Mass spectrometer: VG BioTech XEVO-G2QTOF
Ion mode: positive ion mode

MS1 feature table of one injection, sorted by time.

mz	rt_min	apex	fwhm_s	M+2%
236.016	1.01	3.7e2	2	-
250.018	1.01	3.6e2	1	-
210.063	1.01	3.2e2	1	-
325.077	1.01	2.9e2	0	-
148.063	1.01	3.9e2	2	-
169.034	1.01	2.7e2	1	-
184.071	1.02	2.8e2	2	-
230.987	1.02	5.5e2	1	-
312.135	1.02	4.9e2	2	-
233.060	1.02	3.5e2	0	-
197.053	1.02	4.4e2	1	-
382.076	1.02	3.6e2	1	-
271.974	1.02	3.4e2	1	-
310.092	1.03	5.5e2	3	-
147.080	1.03	6.4e2	3	-
332.131	1.03	3.6e2	2	-
346.046	1.04	5.8e2	3	-
503.146	1.04	4.4e2	5	-
250.013	1.06	4.0e2	2	-
310.086	1.06	2.7e2	2	-
230.992	1.06	5.5e2	1	-
310.100	1.07	3.6e2	1	-
405.011	1.07	2.7e2	1	-
250.014	1.08	3.2e2	0	-
189.040	1.08	3.7e2	2	-
157.013	1.08	4.4e2	3	-
310.086	1.09	3.0e2	2	-
133.062	1.10	2.8e2	1	-
148.063	1.10	3.5e2	1	-
396.060	1.11	3.0e2	1	-
310.092	1.11	3.2e2	1	-
157.018	1.11	2.7e2	1	-
263.088	1.11	5.4e2	4	-
104.109	1.11	2.7e2	1	-
405.009	1.11	3.3e2	1	-
131.031	1.11	3.0e2	1	-
263.018	1.11	5.6e2	2	-
189.040	1.12	4.4e2	1	-
258.112	1.12	2.9e2	1	-
196.046	1.13	5.3e2	1	-
230.987	1.13	3.4e2	1	-
133.059	1.13	3.3e2	1	-
310.092	1.13	3.1e2	1	-
113.026	1.13	2.7e2	1	-
230.995	1.14	3.9e2	1	-
179.047	1.15	6.3e2	1	-
263.015	1.15	3.5e2	1	-
129.020	1.15	4.0e2	1	-
230.987	1.15	4.7e2	1	-
177.039	1.16	4.0e2	1	-
230.990	1.16	5.2e2	3	-
118.087	1.16	4.1e2	1	-
212.054	1.16	2.9e2	1	-
212.059	1.16	6.4e2	3	-
157.011	1.16	3.5e2	1	-
358.100	1.17	4.0e2	1	-
309.090	1.17	5.9e2	1	-
157.015	1.18	4.8e2	1	-
189.040	1.18	4.2e2	1	-
263.018	1.18	3.9e2	2	-
147.076	1.19	4.6e2	3	-
196.048	1.19	5.2e2	2	-
157.015	1.19	3.3e2	2	-
157.012	1.19	4.4e2	1	-
118.087	1.20	3.5e2	1	-
177.043	1.20	5.6e2	1	-
196.046	1.21	3.9e2	2	-
196.071	1.21	2.7e2	1	-
263.020	1.21	3.1e2	1	-
263.014	1.21	3.8e2	1	-
179.048	1.22	5.7e2	2	-
157.012	1.23	3.9e2	3	-
230.988	1.23	3.6e2	4	-
263.089	1.24	3.7e2	2	-
129.017	1.24	4.7e2	1	-
196.049	1.24	4.0e2	1	-
141.956	1.25	5.7e2	1	-
309.091	1.26	4.9e2	2	-
256.079	1.27	3.6e2	2	-
175.025	1.27	4.9e2	1	-
124.040	1.28	3.3e2	1	-
179.049	1.28	5.3e2	1	-
175.023	1.28	4.5e2	1	-
251.074	1.28	2.7e2	1	-
263.089	1.30	2.8e2	3	-
213.064	1.30	2.7e2	1	-
329.136	1.31	3.0e2	1	-
130.050	1.32	4.9e2	1	-
250.016	1.32	4.7e2	1	-
157.014	1.32	2.8e2	1	-
196.049	1.33	3.1e2	1	-
175.024	1.33	3.5e2	1	-
158.958	1.33	3.9e2	1	-
133.059	1.33	3.1e2	1	-
196.061	1.35	4.9e2	1	-
158.962	1.35	5.8e2	4	-
147.075	1.37	2.8e2	1	-
175.117	1.37	4.0e2	2	-
118.034	1.37	3.1e2	1	-
118.031	1.38	4.1e2	1	-
